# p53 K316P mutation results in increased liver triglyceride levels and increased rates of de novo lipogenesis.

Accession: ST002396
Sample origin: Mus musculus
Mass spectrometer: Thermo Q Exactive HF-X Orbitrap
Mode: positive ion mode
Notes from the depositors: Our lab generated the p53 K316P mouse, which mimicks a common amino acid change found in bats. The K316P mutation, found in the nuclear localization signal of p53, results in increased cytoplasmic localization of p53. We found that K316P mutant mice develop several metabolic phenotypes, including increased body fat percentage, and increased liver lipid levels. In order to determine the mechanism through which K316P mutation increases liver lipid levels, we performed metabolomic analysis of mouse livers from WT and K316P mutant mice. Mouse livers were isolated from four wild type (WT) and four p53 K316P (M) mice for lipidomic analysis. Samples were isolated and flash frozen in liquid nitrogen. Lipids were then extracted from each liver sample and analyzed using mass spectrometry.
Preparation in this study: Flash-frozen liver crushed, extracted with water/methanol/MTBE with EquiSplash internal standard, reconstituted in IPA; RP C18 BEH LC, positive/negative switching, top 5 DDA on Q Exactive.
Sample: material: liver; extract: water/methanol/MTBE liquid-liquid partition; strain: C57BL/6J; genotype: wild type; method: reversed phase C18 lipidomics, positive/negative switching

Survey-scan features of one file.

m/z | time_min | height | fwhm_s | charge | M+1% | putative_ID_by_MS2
1493.0219 | 13.35 | 8.4e7 | 8 | 1 | 86 |
790.6918 | 13.35 | 3.7e7 | 12 | 1 | 56 | TG 46:3, C49H88O6 [M+NH4]+
1497.9773 | 13.35 | 3.6e7 | 7 | 1 | 96 |
545.4567 | 13.38 | 3.8e7 | 8 | 1 | 34 |
842.7231 | 13.40 | 3.2e8 | 8 | 1 | 60 | TG 50:5, C53H92O6 [M+NH4]+
571.4723 | 13.40 | 2.1e8 | 7 | 1 | 40 |
923.7103 | 13.40 | 7.6e7 | 12 | 1 | 69 |
1020.8022 | 13.40 | 5.1e7 | 7 | 1 | 84 | C67H102O6 [M+NH4]+
873.6942 | 13.42 | 7.7e7 | 7 | 1 | 68 |
597.4882 | 13.45 | 6.9e8 | 8 | 1 | 43 | C39H65O4+
964.8339 | 13.45 | 4.5e7 | 9 | 1 | 63 |
915.6847 | 13.45 | 3.9e7 | 9 | 1 | 63 |
894.7550 | 13.47 | 3.8e9 | 9 | 1 | 64 |
877.7284 | 13.47 | 4.1e8 | 8 | 1 | 63 |
647.5039 | 13.47 | 2.9e8 | 7 | 1 | 45 |
927.7441 | 13.47 | 2.6e8 | 7 | 1 | 69 |
899.7103 | 13.47 | 1.8e8 | 8 | 1 | 60 |
944.7709 | 13.49 | 3.6e9 | 8 | 1 | 67 | TG 58:10, C61H98O6 [M+NH4]+
949.7263 | 13.49 | 2.0e8 | 7 | 1 | 72 | C61H98O6 [M+Na]+
965.7010 | 13.49 | 4.4e7 | 7 | 1 | 62 |
968.7706 | 13.53 | 6.2e8 | 7 | 1 | 67 | C63H98O6 [M+NH4]+
970.7843 | 13.53 | 5.0e8 | 7 | - | - |
994.7864 | 13.53 | 1.8e8 | 7 | 1 | 78 | TG 62:13, C65H100O6 [M+NH4]+
645.4880 | 13.53 | 4.0e7 | 8 | 1 | 49 | C41H66NaO4+
1451.9961 | 13.56 | 5.9e8 | 8 | 1 | 88 |
1469.0228 | 13.56 | 2.3e8 | 7 | 1 | 89 |
602.5228 | 13.56 | 1.8e8 | 11 | 1 | 23 |
1473.9779 | 13.56 | 7.7e7 | 11 | 1 | 83 |
1425.9804 | 13.56 | 6.0e7 | 11 | 1 | 92 |
868.7390 | 13.58 | 1.5e9 | 8 | 1 | 60 | C55H98NO6+
1478.0118 | 13.58 | 2.7e8 | 8 | 1 | 87 |
627.5348 | 13.58 | 1.7e8 | 8 | 1 | 44 |
851.7124 | 13.58 | 1.4e8 | 7 | 1 | 62 |
595.4724 | 13.58 | 1.2e8 | 7 | 1 | 42 |
1495.0387 | 13.58 | 1.0e8 | 8 | 1 | 93 |
882.7547 | 13.60 | 1.4e8 | 7 | 1 | 56 | TG 53:6, C56H96O6 [M+NH4]+
856.7394 | 13.60 | 5.9e7 | 11 | 1 | 64 | TG 51:5, C54H94O6 [M+NH4]+
947.7889 | 13.63 | 7.8e8 | 7 | 1 | 37 |
996.8012 | 13.63 | 1.6e8 | 9 | 1 | 75 | C65H106NO6+
649.5192 | 13.63 | 1.4e8 | 8 | 1 | 52 |
929.7584 | 13.63 | 1.2e8 | 8 | 1 | 63 |
932.7702 | 13.63 | 7.5e7 | 7 | 1 | 65 |
920.7707 | 13.65 | 4.2e9 | 7 | 1 | 66 |
623.5037 | 13.65 | 3.4e8 | 11 | 1 | 45 |
903.7438 | 13.65 | 3.2e8 | 8 | 1 | 67 |
925.7259 | 13.65 | 2.0e8 | 7 | 1 | 63 |
906.7547 | 13.65 | 1.4e8 | 7 | 1 | 58 |
740.6762 | 13.65 | 9.1e7 | 7 | 1 | 48 |
941.7005 | 13.65 | 4.8e7 | 5 | 1 | 67 |
990.8495 | 13.65 | 3.8e7 | 7 | 1 | 75 |
971.7900 | 13.67 | 3.7e8 | 7 | 1 | 89 |
818.7237 | 13.67 | 2.0e8 | 7 | 1 | 61 |
495.4410 | 13.67 | 1.2e8 | 7 | 1 | 30 | C31H59O4+
625.5185 | 13.67 | 8.9e7 | 15 | 1 | 49 |
792.7081 | 13.67 | 7.5e7 | 7 | 1 | 47 | TG 46:2, C49H90O6 [M+NH4]+
521.4571 | 13.67 | 4.3e7 | 5 | 1 | 39 | C33H61O4+
953.7581 | 13.67 | 3.7e7 | 15 | 1 | 60 |
621.4883 | 13.69 | 1.2e8 | 5 | 1 | 52 |
899.7108 | 13.69 | 1.1e8 | 7 | - | - |
844.7396 | 13.71 | 1.1e9 | 7 | 1 | 58 |
573.4883 | 13.71 | 7.8e8 | 9 | 1 | 39 |
547.4728 | 13.71 | 2.6e8 | 7 | 1 | 40 |
875.7109 | 13.71 | 1.5e8 | 9 | - | - | C55H96O6 [M+Na]+
827.7138 | 13.71 | 6.9e7 | 7 | 1 | 58 |
849.6955 | 13.71 | 5.7e7 | 5 | 1 | 55 | C53H94NaO6+
896.7705 | 13.76 | 6.9e9 | 7 | 1 | 62 | TG 54:6, C57H98O6 [M+NH4]+
599.5038 | 13.76 | 2.0e9 | 8 | - | - |
879.7437 | 13.76 | 6.7e8 | 7 | 1 | 63 |
901.7252 | 13.76 | 2.0e8 | 8 | 1 | 64 |
917.6983 | 13.76 | 3.4e7 | 5 | - | - |
872.7614 | 13.78 | 6.4e8 | 16 | 1 | 22 |
571.4727 | 13.78 | 8.5e7 | 7 | 1 | 33 | C37H63O4+
946.7860 | 13.80 | 1.9e9 | 8 | 1 | 71 |
597.4880 | 13.80 | 4.7e8 | 11 | 1 | 42 |
853.7286 | 13.80 | 2.8e8 | 15 | 1 | 62 |
920.7705 | 13.83 | 5.5e9 | 7 | 1 | 66 |
903.7432 | 13.83 | 4.4e8 | 7 | 1 | 67 |
647.5035 | 13.83 | 2.9e8 | 7 | 1 | 46 |
929.7589 | 13.83 | 1.3e8 | 8 | 1 | 67 |
925.7255 | 13.85 | 1.2e8 | 9 | 1 | 62 |
870.7550 | 13.87 | 3.2e9 | 16 | 1 | 62 | TG 52:5, C55H96O6 [M+NH4]+
876.7143 | 13.89 | 7.8e7 | 18 | - | - |
1454.0123 | 13.89 | 5.8e7 | 11 | 1 | 98 |
1480.0289 | 13.89 | 5.2e7 | 7 | 1 | 82 |
832.7396 | 13.89 | 3.4e7 | 5 | 1 | 55 |
858.7548 | 13.92 | 4.5e8 | 5 | 1 | 61 | TG 51:4, C54H96O6 [M+NH4]+
884.7706 | 13.92 | 3.4e8 | 7 | 1 | 60 |
561.4881 | 13.92 | 1.2e8 | 5 | 1 | 41 | C36H65O4+
651.5345 | 13.92 | 1.1e8 | 7 | 1 | 49 |
587.5039 | 13.92 | 7.3e7 | 5 | 1 | 40 | C38H67O4+
953.7561 | 13.92 | 7.3e7 | 7 | 1 | 59 |
948.8006 | 13.94 | 1.2e9 | 11 | 1 | 65 |
931.7742 | 13.94 | 1.3e8 | 8 | 1 | 66 |
922.7857 | 13.96 | 4.4e9 | 7 | 1 | 65 | TG 56:7, C59H100O6 [M+NH4]+
905.7589 | 13.96 | 4.1e8 | 7 | 1 | 64 |
625.5190 | 13.96 | 2.1e8 | 8 | 1 | 45 |
649.5192 | 13.96 | 1.8e8 | 7 | 1 | 51 |
927.7411 | 13.96 | 1.8e8 | 8 | 1 | 61 |
998.8173 | 13.96 | 6.3e7 | 11 | 1 | 75 | C65H108NO6+
896.7704 | 13.98 | 5.8e9 | 7 | 1 | 62 |
